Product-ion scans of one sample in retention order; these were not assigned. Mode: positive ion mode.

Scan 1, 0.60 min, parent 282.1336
strong (>30%): 121.0636
medium (5-30%): 103.0554 122.0677 137.0208 144.0662 149.0114 162.0829 204.1006 234.1098 236.1283 264.0861 264.1236 282.1322

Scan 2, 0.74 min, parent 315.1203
strong (>30%): 149.0596
medium (5-30%): 105.0335 116.9863 150.0623
weak (<5%): 121.0638 131.0009 185.0735 186.9899 217.0024 234.0770

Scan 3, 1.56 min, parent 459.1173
strong (>30%): 179.0286 185.0115 193.0443 203.0231 221.0331 277.0584
medium (5-30%): 123.0446 130.9996 147.0417 149.0123 156.9817 165.0560 170.0218 174.9905 184.0437 188.0312 195.0518 204.0253 239.0247 239.0440 249.0284 257.0344 267.0417 275.0379 276.0851 278.0602 279.0612 295.0715 313.0578 367.0736
weak (<5%): 158.0241 192.0331 202.0487

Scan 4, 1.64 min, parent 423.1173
strong (>30%): 203.0217 221.0335 277.0592
medium (5-30%): 123.0421 130.9996 149.0147 167.0226 177.0398 185.0120 204.0273 222.0387 239.0432 240.0342 249.0324 255.0029 267.0376 273.0063 329.0396 331.0701
weak (<5%): 311.0476 350.0855

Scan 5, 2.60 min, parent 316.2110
strong (>30%): 149.0586
medium (5-30%): 102.0906 105.0321 115.0364 123.1167 150.0654
weak (<5%): 130.9989

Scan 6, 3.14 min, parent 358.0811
strong (>30%): 147.0439
medium (5-30%): 91.0548 119.0486 148.0434 163.0754 177.0523 215.0492 257.0304 325.0558
weak (<5%): 124.9888 203.0207 231.0183

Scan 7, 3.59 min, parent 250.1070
strong (>30%): 147.0914 161.1078 207.1123 235.1092
medium (5-30%): 126.0541 133.0748 136.0417 136.0787 138.0524 144.0794 145.0764 148.0723 150.0555 150.0901 160.0771 162.1151 164.0712 165.0993 172.0758 174.0550 174.0909 175.0845 176.0716 189.1043 190.0866 192.0966 193.0963 204.1044 206.0798 214.0853 216.1006 217.0987 220.0979 222.1070 232.0988

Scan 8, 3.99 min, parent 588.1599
strong (>30%): 317.0843
medium (5-30%): 107.0512 169.0511 275.0921 304.0742 318.0891 333.0630 459.1331 558.0144 585.3550

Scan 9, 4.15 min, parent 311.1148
strong (>30%): 107.0486 149.0109 149.0600 169.0495 175.0328 206.9954 225.0067 238.0496 243.0182
medium (5-30%): 97.0281 98.9749 105.0355 126.0572 127.0384 131.0021 145.0498 169.1172 201.0071 203.0899 219.0173 219.0913 221.1122 247.0558 261.0275 295.0284 309.1665

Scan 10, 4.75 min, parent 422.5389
strong (>30%): 131.0020 149.0127 180.0651 180.1011 252.1246
medium (5-30%): 167.0212 190.0842 203.0154 216.0990 234.1102

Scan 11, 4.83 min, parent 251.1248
strong (>30%): 150.0542 204.1026
medium (5-30%): 162.0553 205.1048
weak (<5%): 138.0881 151.0542 189.0769

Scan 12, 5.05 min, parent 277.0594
strong (>30%): 178.0866 190.0851 232.1331 260.1270
medium (5-30%): 131.0030 132.0811 148.1102 150.0637 174.9908 176.1440 177.0813 191.0877 192.9987 194.1213 204.1005 208.0964 216.1031 221.0329 261.1253
weak (<5%): 149.1139 218.1144 233.1343

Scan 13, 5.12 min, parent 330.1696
strong (>30%): 121.0634 149.0593 192.1012 210.1109
medium (5-30%): 93.0703 105.0321 122.0673 125.0584 131.0029 140.0694 149.0138 150.0593 158.1164 211.1156
weak (<5%): 143.0688 152.0732 164.9889 300.1829 330.1695

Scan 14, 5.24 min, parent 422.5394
strong (>30%): 131.0008 149.0106 167.0221
medium (5-30%): 58.9619 203.0206

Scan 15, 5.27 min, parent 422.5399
strong (>30%): 98.9764 131.0026 149.0113 167.0227

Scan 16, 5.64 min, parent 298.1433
strong (>30%): 121.0638 178.0855 298.1421
medium (5-30%): 91.0530 93.0686 103.0553 122.0683 179.0893
weak (<5%): 105.0404 122.0954 190.0833

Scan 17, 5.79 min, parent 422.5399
strong (>30%): 131.0014 149.0102 167.0222
medium (5-30%): 249.0188

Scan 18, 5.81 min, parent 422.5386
strong (>30%): 98.9750 131.0017 149.0117 167.0171

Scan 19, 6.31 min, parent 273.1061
strong (>30%): 107.0842 119.0854 131.0003 135.0795 149.0112 167.0221
medium (5-30%): 84.0157 91.0522 93.0192 98.9734 102.0129 110.9751 111.0198 116.9859 117.0161 119.0628 120.0256 120.0866 123.0397 124.9901 126.0241 126.9695 133.1004 134.9964 139.0311 146.9919 161.0966 162.9931 169.0516 177.0053 178.0562 180.9984 191.0220 203.0232 221.0282 225.0191

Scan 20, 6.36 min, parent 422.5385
strong (>30%): 131.0009 149.0131 167.0216
medium (5-30%): 393.9669

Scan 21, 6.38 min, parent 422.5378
strong (>30%): 131.0016 149.0125 376.5140
medium (5-30%): 112.9901 288.4877 297.4865 307.4927 317.4964 318.4882 327.5039

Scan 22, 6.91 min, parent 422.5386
strong (>30%): 131.0011 149.0126 167.0221
medium (5-30%): 98.9765 393.9695

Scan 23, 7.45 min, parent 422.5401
strong (>30%): 131.0017 149.0094 167.0228 297.4904

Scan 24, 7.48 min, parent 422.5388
strong (>30%): 131.0008 149.0089
medium (5-30%): 221.0365 420.1879

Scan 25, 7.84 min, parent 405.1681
strong (>30%): 140.0330
medium (5-30%): 112.0403 122.0217 149.0120 405.1709

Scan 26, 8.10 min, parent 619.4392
strong (>30%): 540.0059 619.4393
medium (5-30%): 393.9712 413.9781 415.9738 455.9897 475.9928 477.9901 541.0105 558.0154
weak (<5%): 287.9477 289.9418 290.9272 291.9395 331.9539 333.9507 351.9607 353.9549 395.9642 457.9813 478.9996

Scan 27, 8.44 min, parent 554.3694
strong (>30%): 554.3718
medium (5-30%): 389.2563 447.2977

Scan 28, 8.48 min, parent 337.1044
strong (>30%): 224.1281 337.1039
medium (5-30%): 195.0901 225.1327
weak (<5%): 131.0022

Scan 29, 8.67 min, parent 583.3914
strong (>30%): 583.3920
weak (<5%): 117.0890 389.2476 505.3429

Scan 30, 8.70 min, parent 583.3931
strong (>30%): 583.3911

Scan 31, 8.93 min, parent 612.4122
strong (>30%): 612.4136
weak (<5%): 389.2491 447.2973

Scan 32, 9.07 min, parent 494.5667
strong (>30%): 494.5659
weak (<5%): 494.4933

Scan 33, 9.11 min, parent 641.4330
strong (>30%): 641.4326
weak (<5%): 505.3356

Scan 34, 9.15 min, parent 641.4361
strong (>30%): 641.4323
weak (<5%): 640.4196

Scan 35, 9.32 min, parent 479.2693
strong (>30%): 479.2682

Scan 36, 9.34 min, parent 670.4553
strong (>30%): 670.4565
medium (5-30%): 447.2899 622.0275
weak (<5%): 667.4022

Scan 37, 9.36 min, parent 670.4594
strong (>30%): 670.4583
medium (5-30%): 622.0295
weak (<5%): 117.0735 175.1357

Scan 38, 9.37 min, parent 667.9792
strong (>30%): 622.0237
medium (5-30%): 389.2408

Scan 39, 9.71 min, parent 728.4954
strong (>30%): 728.4990
medium (5-30%): 505.3308
weak (<5%): 175.1325 447.2849

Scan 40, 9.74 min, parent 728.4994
strong (>30%): 728.4977
weak (<5%): 117.0891 175.1297 389.2471 447.2953 563.3740 621.4203

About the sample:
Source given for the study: food metagenome
Instrument: maXis
Study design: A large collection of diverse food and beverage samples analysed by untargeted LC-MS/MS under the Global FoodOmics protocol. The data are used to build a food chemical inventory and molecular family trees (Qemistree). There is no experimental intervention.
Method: dilution 1x
Material: apple cider vinegar w/ mother
Title: GFOP - subsets - Qemistree
Keywords: food, global foodomics
